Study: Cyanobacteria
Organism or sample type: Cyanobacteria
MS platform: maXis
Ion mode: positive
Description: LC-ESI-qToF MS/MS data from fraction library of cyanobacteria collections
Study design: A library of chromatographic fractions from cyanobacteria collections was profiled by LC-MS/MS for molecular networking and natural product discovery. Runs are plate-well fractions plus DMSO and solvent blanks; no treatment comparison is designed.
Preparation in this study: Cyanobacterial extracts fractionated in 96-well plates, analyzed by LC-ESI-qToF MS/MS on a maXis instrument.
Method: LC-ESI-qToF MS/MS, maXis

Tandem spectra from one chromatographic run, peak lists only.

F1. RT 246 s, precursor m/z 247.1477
mz,intensity
107.0850,57
109.0628,50
115.0042,47
121.0945,59
146.1017,49
149.0582,51
158.1107,62
162.9744,74
163.0608,56
169.0742,65
177.0875,74
181.1222,58
189.1254,51
199.0678,100
199.1283,50
205.0975,59
206.0277,72
207.1346,64
213.0642,67
231.1583,56
245.0930,67
245.1473,88

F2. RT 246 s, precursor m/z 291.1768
mz,intensity
98.0640,10
98.0960,12
102.0891,10
125.0950,12
126.0986,12
139.0756,13
151.0718,13
160.1012,10
160.1328,52
163.1141,15
181.1173,24
182.1225,11
191.1092,10
205.1203,11
213.1491,30
230.9717,11
235.1289,27
255.0567,16
255.1693,12
273.2147,38
289.1737,100
289.2694,11

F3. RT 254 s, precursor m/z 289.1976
mz,intensity
107.0521,38
124.0821,33
143.0876,34
146.1172,41
151.0734,40
155.0751,35
160.1339,35
179.1111,47
189.0105,37
203.0621,37
210.9815,40
213.0968,36
219.1301,40
227.1998,35
255.1312,35
257.1830,44
259.1776,49
261.1837,40
273.1802,66
273.2186,100
287.0534,34
287.1494,49

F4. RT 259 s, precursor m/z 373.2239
mz,intensity
108.0590,74
129.0563,69
131.0534,71
135.0912,66
159.1179,60
181.1165,63
190.1334,76
193.0753,59
201.0476,81
203.1042,62
213.1603,60
220.1414,63
245.1540,73
249.1821,99
253.0593,77
259.0745,78
259.1674,100
273.1788,69
282.2150,63
289.1751,78
319.2209,83
371.2270,60

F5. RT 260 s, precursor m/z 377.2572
mz,intensity
142.0645,10
183.1035,9
199.1081,9
201.0829,9
207.1340,9
220.1399,9
233.1193,9
235.1293,20
236.1340,11
237.1001,9
247.1301,10
273.1851,9
275.1566,19
289.1333,15
295.0989,9
299.1031,12
315.1946,11
329.1659,12
358.2156,9
359.2222,14
362.2368,10
375.2131,100

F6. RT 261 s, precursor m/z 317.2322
mz,intensity
107.0888,19
119.0878,23
129.1736,18
131.0810,20
133.0587,18
151.1138,27
157.0881,31
162.9705,30
173.0923,27
217.1560,18
219.1930,22
233.0493,19
245.1536,19
247.1299,21
259.1401,21
286.1596,20
297.1773,26
299.1992,96
301.2087,41
315.1066,18
315.1833,27
315.2274,100

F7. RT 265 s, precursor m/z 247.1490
mz,intensity
97.0687,28
115.0123,31
120.9951,26
121.0975,46
123.1201,38
133.0973,28
156.0445,31
157.0604,66
164.1133,28
171.0711,100
173.1337,28
175.9520,31
177.1313,27
181.1244,38
187.1043,26
199.0708,48
203.1027,30
206.0934,27
215.0695,29
215.1161,28
224.0894,27
245.0995,61

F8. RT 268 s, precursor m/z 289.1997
mz,intensity
105.0654,17
106.0918,25
116.1052,18
119.0872,18
123.1165,24
128.1145,22
135.0811,17
144.1013,33
153.0878,20
156.1413,17
160.1402,26
165.0961,19
170.1172,17
188.0962,21
191.1448,17
205.1586,17
206.1345,17
237.1705,21
261.1882,17
263.1987,19
273.2164,31
287.1601,100

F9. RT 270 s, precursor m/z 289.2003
mz,intensity
95.0829,10
101.0054,10
117.0726,11
131.0839,10
137.0562,10
147.0352,11
148.0165,11
159.0791,16
161.1354,18
165.0543,20
175.1107,13
187.1122,11
187.1448,19
201.1648,10
211.1878,13
221.1511,11
238.1091,11
267.0967,13
273.1849,19
273.2173,45
287.1146,12
287.1607,100

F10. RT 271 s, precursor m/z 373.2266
mz,intensity
139.0766,36
175.1447,42
187.1310,39
190.0908,36
192.1072,38
206.1713,45
235.1435,100
243.1527,39
245.1147,65
251.1638,46
272.1743,37
273.1855,58
289.1768,44
290.1855,47
297.2097,46
315.1645,42
327.1519,96
335.0626,39
355.2164,41
357.1994,56
371.1829,59
371.2486,56

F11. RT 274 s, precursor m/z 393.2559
mz,intensity
149.0529,21
175.0762,14
181.0891,12
189.1317,12
193.0836,22
223.1303,25
233.1180,12
249.1475,39
261.1473,15
277.1337,13
289.1740,13
291.1523,20
317.2047,29
318.1779,20
345.1660,100
346.1696,21
347.1810,59
348.1855,24
359.2104,15
375.2103,20
376.2234,12
391.2095,41

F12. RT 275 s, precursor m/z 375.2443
mz,intensity
157.0874,21
181.0910,20
189.0894,33
197.0957,20
205.1070,23
223.1273,67
235.1290,24
247.1379,24
263.1260,20
273.1092,77
275.1597,28
290.1831,30
301.1096,20
301.1797,21
302.1888,22
319.1885,23
329.1667,21
331.1864,91
332.1897,29
359.2158,64
360.2237,49
373.1967,100

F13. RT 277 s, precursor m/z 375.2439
mz,intensity
109.0971,23
110.0365,28
123.1252,15
159.1142,16
189.0870,15
190.0954,15
205.1241,16
208.1420,21
215.0865,15
223.1317,31
233.1148,15
235.1320,16
247.1879,15
273.1096,27
297.0830,17
315.1547,20
331.1866,100
332.1875,31
333.1704,19
335.1953,16
360.2214,27
373.1972,66

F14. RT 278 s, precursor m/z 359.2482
mz,intensity
135.0810,27
147.0882,32
151.0363,32
151.1096,29
167.0707,31
185.9624,26
201.1281,36
205.1214,28
215.0223,31
232.0860,29
266.0439,28
275.1736,28
279.1812,28
281.0887,66
282.0971,31
283.0860,37
283.1276,35
289.1813,30
304.9966,31
343.2295,27
357.1579,35
357.2001,100

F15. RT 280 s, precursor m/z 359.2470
mz,intensity
115.0225,33
131.0844,28
133.0649,24
143.0720,36
149.0983,25
174.1010,24
194.9784,25
200.8799,25
212.1549,26
220.0295,27
250.2544,30
252.1847,26
281.0885,100
281.1912,27
282.0918,43
283.0827,44
283.1367,26
317.2145,29
339.2469,27
341.2035,25
357.2027,64
357.2478,28

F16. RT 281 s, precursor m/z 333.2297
mz,intensity
109.1076,6
131.0822,7
134.1092,9
177.1346,5
179.0698,6
205.1185,11
212.0478,5
245.1483,7
246.1588,100
247.1639,12
249.1445,7
255.9308,6
257.0845,6
263.1536,7
278.1451,5
280.1278,5
286.2123,7
293.1112,6
316.1946,9
317.2130,9
331.1884,15
331.2590,11

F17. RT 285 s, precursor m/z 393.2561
mz,intensity
135.0410,3
165.0869,2
205.0813,5
223.1289,2
234.1180,2
235.1295,100
236.1337,13
237.1349,3
249.1481,2
288.1741,2
289.1778,15
290.1795,5
347.1828,4
359.2194,4
391.2073,4

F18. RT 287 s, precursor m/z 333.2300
mz,intensity
133.0634,6
135.0742,4
159.0834,4
173.0947,8
195.0983,4
205.1193,6
206.1273,15
207.0979,65
207.1256,5
208.1015,5
209.1117,4
217.0791,4
221.1128,4
245.1490,7
246.1589,100
247.1607,11
259.1626,4
275.1988,7
287.1608,48
288.1694,7
315.1920,7
331.1856,11

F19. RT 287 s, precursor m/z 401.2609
mz,intensity
134.0309,11
165.0834,9
167.0721,10
173.0157,9
173.0896,9
177.1258,9
178.0938,15
179.0645,14
207.0920,17
217.0789,9
219.0992,9
233.1212,9
239.1422,10
259.1270,27
269.1433,11
314.1838,23
347.1398,9
355.1886,100
356.1919,16
382.1430,10
383.2141,11
384.1373,10

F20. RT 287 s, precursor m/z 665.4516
mz,intensity
158.1069,11
217.0807,19
227.0987,12
233.0817,13
257.1134,14
267.1303,20
293.2032,12
304.1183,11
309.2072,11
315.1976,11
337.1772,21
355.1828,100
356.1926,25
357.2083,14
359.2246,17
376.2181,12
377.2278,17
393.2366,12
431.0926,13
496.2361,11
663.3687,12
665.4490,17

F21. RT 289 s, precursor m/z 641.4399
mz,intensity
133.0631,2
195.0971,2
205.1188,4
206.1255,7
207.0977,14
208.1017,2
223.1316,3
235.1277,3
246.1590,16
247.1580,4
278.1398,2
287.1602,10
288.1733,3
315.1917,16
316.1940,3
331.1815,4
333.2033,100
334.2061,19
335.1545,4
355.1855,10
356.1881,3
375.2133,3

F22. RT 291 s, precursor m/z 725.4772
mz,intensity
189.1814,10
235.1300,38
249.1445,13
257.1101,10
285.1428,10
333.1985,10
337.1837,11
347.1786,18
355.1841,49
356.1886,20
357.1986,13
359.2168,15
368.1065,10
375.2105,32
376.2146,11
377.2193,11
393.2241,100
394.2248,20
413.1941,14
415.2062,72
416.2110,25
417.2176,10

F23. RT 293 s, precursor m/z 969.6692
mz,intensity
211.0612,31
223.0584,18
229.0777,24
251.0948,27
269.1028,35
279.1246,16
291.1251,40
293.1282,15
309.1349,30
331.1577,100
332.1644,21
337.1773,16
349.1671,99
355.1857,30
367.1781,33
503.2662,16
515.2702,19
543.2955,31
624.3654,19
641.3694,16
659.3813,14
660.4227,16

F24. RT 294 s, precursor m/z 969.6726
mz,intensity
211.0617,10
223.0644,9
241.0728,10
251.0943,14
269.1045,13
291.1278,16
309.1369,14
331.1581,77
332.1624,10
337.1725,9
349.1675,100
350.1685,22
355.1853,16
367.1769,18
368.1802,12
463.2431,12
503.2674,9
543.2963,11
544.3058,10
583.3337,10
623.3539,11
641.3689,32

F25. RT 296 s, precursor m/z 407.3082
mz,intensity
95.0519,33
133.0581,32
191.0114,32
195.9885,30
221.0580,77
235.0393,38
244.0633,34
252.1080,51
261.1527,33
281.1546,30
287.1613,35
303.2063,35
307.1309,33
319.1492,32
333.1064,30
333.2010,65
358.3332,33
363.1559,100
364.1606,58
365.1513,47
375.1882,39
405.2693,31

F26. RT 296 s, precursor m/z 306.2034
mz,intensity
92.0570,9
106.0611,8
107.0492,9
111.1143,10
127.1097,9
131.0503,8
145.1040,9
146.1126,8
148.1256,8
151.0804,8
159.1171,8
171.1261,9
207.0974,100
209.1915,8
235.2061,15
243.2140,9
251.1998,8
261.1834,12
267.0742,8
271.1646,8
287.1288,8
291.1879,15

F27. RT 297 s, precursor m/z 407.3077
mz,intensity
150.0622,25
165.1192,27
189.0938,25
212.1405,25
221.0594,46
247.1281,40
249.0849,27
250.0909,28
251.1006,71
280.0912,24
281.1513,31
293.1657,45
315.1937,32
329.2437,28
333.2007,100
359.2454,24
360.2154,29
363.1526,81
365.1634,33
391.2038,31
405.2240,56
405.2637,55

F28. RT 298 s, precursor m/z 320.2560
mz,intensity
119.0875,17
131.0825,48
133.1001,23
147.0819,31
147.1156,35
150.1024,17
154.1040,22
169.1011,20
173.1311,19
175.1102,46
201.1274,22
217.1573,19
221.0788,17
242.2976,18
247.1682,18
255.1737,49
273.1843,100
274.1872,61
275.1965,27
300.2095,24
303.2180,17
318.2094,21

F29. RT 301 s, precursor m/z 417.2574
mz,intensity
158.0660,11
175.0705,8
187.1056,8
194.0928,8
195.0941,8
199.0729,7
205.0775,7
207.0956,10
218.1240,8
219.0972,100
220.1034,16
245.1129,35
246.1143,13
257.1579,7
259.1274,14
285.1506,8
313.1804,13
371.1826,42
372.1837,13
385.2301,8
415.2047,7
415.2778,10

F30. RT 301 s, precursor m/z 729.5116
mz,intensity
135.0395,6
223.1269,6
235.1280,37
236.1333,8
249.1446,6
329.1646,8
331.1851,6
333.1945,6
347.1796,28
359.2177,100
360.2245,33
361.2300,10
363.1950,6
375.2113,32
376.2233,12
377.2268,10
378.2271,8
379.2037,7
391.2045,6
393.2241,84
394.2281,21
417.2231,6
